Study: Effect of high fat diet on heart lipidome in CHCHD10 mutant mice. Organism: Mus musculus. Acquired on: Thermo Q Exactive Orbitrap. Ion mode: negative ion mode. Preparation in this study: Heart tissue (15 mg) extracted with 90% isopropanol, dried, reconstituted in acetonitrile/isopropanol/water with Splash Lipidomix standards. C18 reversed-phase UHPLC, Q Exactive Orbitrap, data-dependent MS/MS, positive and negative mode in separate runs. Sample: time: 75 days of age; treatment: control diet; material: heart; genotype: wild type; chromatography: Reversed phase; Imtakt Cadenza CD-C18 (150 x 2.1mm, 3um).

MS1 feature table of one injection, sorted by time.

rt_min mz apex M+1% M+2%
5.70 698.3086 5.8e4 - -
5.70 475.1754 5.7e4 - -
5.70 908.5492 5.5e4 45 -
5.70 379.1564 5.2e4 - -
5.70 672.3069 5.0e4 - -
5.70 734.3079 4.5e4 48 -
5.70 818.3092 4.4e4 - -
5.72 544.2664 2.4e5 24 -
5.72 561.2572 8.6e4 - -
5.72 522.2841 8.1e4 25 -
5.72 612.2538 7.2e4 32 -
5.72 574.2560 5.3e4 - -
5.72 1045.6281 4.9e4 59 -
5.72 629.2466 4.4e4 - -
5.74 577.2769 1.4e5 32 -
5.74 594.2657 5.7e4 - -
5.74 337.2060 5.0e4 - -
5.74 529.3322 4.6e4 - -
5.76 643.3198 4.0e5 36 8
5.76 640.3631 2.9e5 40 8
5.76 554.2886 1.2e5 31 -
5.76 504.2741 6.5e4 - -
5.78 619.2487 1.1e5 27 -
5.80 551.2612 3.7e5 26 -
5.80 593.3043 1.5e5 28 -
5.80 568.2500 1.4e5 35 -
5.80 250.1451 8.9e4 16 -
5.80 603.2331 7.2e4 - -
5.80 279.2332 6.2e4 23 -
5.80 541.2325 4.8e4 - -
5.80 559.3752 4.5e4 - -
5.82 552.3313 1.5e5 34 -
5.84 388.2532 3.1e5 24 -
5.84 592.3285 1.4e5 27 5
5.84 417.2112 5.0e4 27 -
5.86 502.2951 2.2e5 26 -
5.88 594.2825 5.9e5 28 6
5.88 243.1967 4.0e5 15 -
5.88 611.2731 2.4e5 29 -
5.88 662.2703 1.8e5 30 -
5.88 624.2715 1.1e5 27 -
5.88 646.2535 9.1e4 35 -
5.88 610.2563 7.9e4 - -
5.88 546.2862 7.9e4 33 -
5.88 656.2530 7.3e4 38 -
5.88 584.2540 6.9e4 - -
5.88 311.1840 6.3e4 - -
5.88 679.2618 6.1e4 - -
5.88 1053.5952 5.9e4 - -
5.88 724.2403 5.8e4 32 -
5.88 730.2576 4.5e4 50 -
5.92 1021.6280 6.8e4 69 -
5.94 608.3191 4.3e5 29 -
5.94 480.3099 1.6e5 30 -
5.94 676.3063 1.3e5 - -
5.94 535.3047 1.3e5 28 -
5.94 592.3034 1.2e5 - -
5.94 530.3027 1.2e5 26 -
5.94 558.3251 7.1e4 - -
5.94 670.2898 5.9e4 25 -
5.94 488.3717 5.0e4 - -
5.94 624.2936 4.9e4 - -
5.94 692.2806 4.8e4 - -
5.96 473.2831 3.0e5 32 -
5.96 293.2127 6.8e4 - -
5.96 471.3226 4.4e4 - -
5.96 464.2789 4.4e4 22 -
5.98 623.1652 4.6e4 41 57
6.00 489.2782 1.8e5 28 8
6.02 684.3506 6.8e4 47 -
6.02 409.2365 5.5e4 25 -
6.02 281.2487 5.4e4 28 -
6.02 633.3531 4.9e4 - -
6.04 554.2890 1.3e5 27 -
6.04 585.3048 8.9e4 28 -
6.06 624.3074 7.7e4 - -
6.06 1047.6438 4.4e4 51 -
6.08 583.3366 5.9e5 28 -
6.08 702.3218 3.4e5 33 -
6.08 556.3177 3.0e5 - -
6.08 618.3186 2.5e5 55 -
6.08 651.3262 1.5e5 - -
6.08 696.3051 1.3e5 29 -
6.08 686.3053 1.2e5 - -
6.08 770.3094 9.1e4 34 -
6.08 719.3125 8.7e4 - -
6.08 764.2921 8.1e4 - -
6.08 718.2955 7.1e4 - -
6.08 590.3810 6.8e4 - -
6.08 712.2778 6.4e4 - -
6.08 754.2931 6.2e4 - -
6.08 714.2778 5.4e4 - -
6.10 506.3250 3.8e5 29 -
6.10 1087.6947 1.4e5 64 -
6.10 650.3079 1.1e5 - -
6.10 1155.6819 6.1e4 - -
6.12 1197.6539 9.3e4 - -
6.12 1146.6543 6.6e4 - -
6.12 572.3009 5.5e4 - -
6.12 353.2154 4.7e4 - -
